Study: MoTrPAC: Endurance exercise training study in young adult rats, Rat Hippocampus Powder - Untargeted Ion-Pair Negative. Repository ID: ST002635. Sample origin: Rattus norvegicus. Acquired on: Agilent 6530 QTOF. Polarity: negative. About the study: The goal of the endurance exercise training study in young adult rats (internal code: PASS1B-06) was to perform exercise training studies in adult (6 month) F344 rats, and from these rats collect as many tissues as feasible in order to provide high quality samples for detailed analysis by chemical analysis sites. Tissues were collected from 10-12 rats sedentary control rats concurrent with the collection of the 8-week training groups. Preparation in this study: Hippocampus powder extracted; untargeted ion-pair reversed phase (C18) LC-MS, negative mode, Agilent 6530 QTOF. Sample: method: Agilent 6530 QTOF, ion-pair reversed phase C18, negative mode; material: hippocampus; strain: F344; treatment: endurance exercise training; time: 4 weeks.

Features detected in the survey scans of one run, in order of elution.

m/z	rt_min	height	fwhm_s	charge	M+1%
1093.201	15.43	1.8e3	9	-	-
774.559	15.43	1.5e3	7	1	54
744.368	15.43	1.4e3	9	1	43
1101.707	15.43	1.3e3	5	1	66
822.569	15.44	4.6e3	5	1	64
633.352	15.44	2.5e3	8	1	47
1008.222	15.44	2.4e3	11	1	43
630.375	15.44	2.1e3	9	1	50
395.247	15.44	2.0e3	5	-	-
335.220	15.44	1.5e3	7	-	-
1178.176	15.44	1.4e3	6	-	-
686.535	15.44	1.3e3	4	-	-
511.304	15.46	4.0e3	6	-	-
933.558	15.46	1.5e3	5	-	-
435.251	15.46	1.5e3	17	-	-
552.367	15.46	1.1e3	7	-	-
677.455	15.48	4.7e3	6	-	-
253.217	15.48	3.9e3	7	-	-
678.458	15.48	3.5e3	5	-	-
821.433	15.48	3.3e3	6	1	50
639.432	15.48	3.2e3	6	1	46
494.213	15.48	3.0e3	6	-	-
491.239	15.48	2.7e3	6	1	37
508.316	15.48	2.3e3	4	-	-
656.477	15.48	1.6e3	4	-	-
439.273	15.48	1.4e3	5	-	-
854.252	15.48	1.3e3	6	-	-
571.338	15.48	1.3e3	19	-	-
769.275	15.49	2.4e3	7	-	-
984.151	15.49	2.0e3	6	-	-
681.324	15.49	1.8e3	8	-	-
509.145	15.49	1.5e3	4	-	-
497.188	15.49	1.4e3	6	-	-
603.435	15.49	1.4e3	6	-	-
483.300	15.49	1.2e3	17	-	-
684.298	15.51	5.5e3	6	1	29
640.346	15.51	5.5e3	8	1	40
447.254	15.51	1.4e3	6	-	-
359.267	15.53	5.2e3	11	-	-
384.311	15.53	2.5e3	5	-	-
704.441	15.53	1.8e3	6	-	-
608.323	15.53	1.5e3	7	-	-
489.276	15.53	1.3e3	6	-	-
521.260	15.54	3.3e3	7	-	-
606.237	15.54	1.7e3	5	-	-
925.545	15.54	1.4e3	4	-	-
743.447	15.54	1.3e3	15	-	-
579.439	15.54	1.2e3	6	-	-
776.192	15.54	1.2e3	6	-	-
527.325	15.54	1.2e3	6	-	-
688.552	15.56	5.3e3	6	1	49
552.217	15.56	4.5e3	9	1	29
422.262	15.56	4.4e3	10	-	-
558.262	15.56	3.8e3	5	1	46
555.191	15.56	3.5e3	7	1	28
600.509	15.56	2.1e3	8	-	-
793.460	15.56	2.1e3	6	1	44
971.866	15.56	1.8e3	9	-	-
537.320	15.56	1.8e3	6	-	-
558.166	15.56	1.7e3	8	-	-
637.195	15.56	1.6e3	5	-	-
772.467	15.56	1.5e3	7	-	-
371.220	15.56	1.2e3	5	-	-
518.287	15.56	1.1e3	9	-	-
485.144	15.58	4.0e3	9	1	34
796.435	15.58	3.7e3	6	1	48
549.242	15.58	3.6e3	8	1	43
631.255	15.58	2.7e3	5	-	-
634.219	15.58	2.3e3	8	-	-
799.411	15.58	2.1e3	5	1	62
1037.681	15.58	1.9e3	5	1	74
1040.657	15.58	1.9e3	4	1	62
541.326	15.58	1.8e3	9	-	-
557.392	15.58	1.8e3	6	-	-
909.556	15.58	1.6e3	4	1	44
640.168	15.58	1.6e3	6	-	-
1049.842	15.58	1.4e3	6	1	65
716.233	15.58	1.3e3	7	-	-
727.396	15.58	1.3e3	6	-	-
881.417	15.58	1.3e3	6	-	-
740.468	15.58	1.2e3	12	-	-
705.439	15.58	1.2e3	11	-	-
593.490	15.58	1.1e3	7	-	-
609.279	15.59	2.7e3	8	1	42
728.443	15.59	2.5e3	8	1	52
520.312	15.59	1.7e3	14	-	-
471.262	15.59	1.5e3	33	-	-
407.260	15.59	1.5e3	6	-	-
538.350	15.59	1.2e3	8	-	-
801.214	15.59	1.1e3	4	-	-
511.304	15.61	3.9e3	6	-	-
360.269	15.61	1.6e3	9	-	-
972.867	15.61	1.4e3	8	1	51
546.288	15.61	1.4e3	5	-	-
609.352	15.61	1.1e3	8	-	-
1168.705	15.63	5.8e3	11	1	52
788.521	15.63	5.7e3	5	1	49
596.365	15.63	4.7e3	6	1	41
640.391	15.63	4.6e3	7	1	43
684.418	15.63	3.2e3	8	1	56
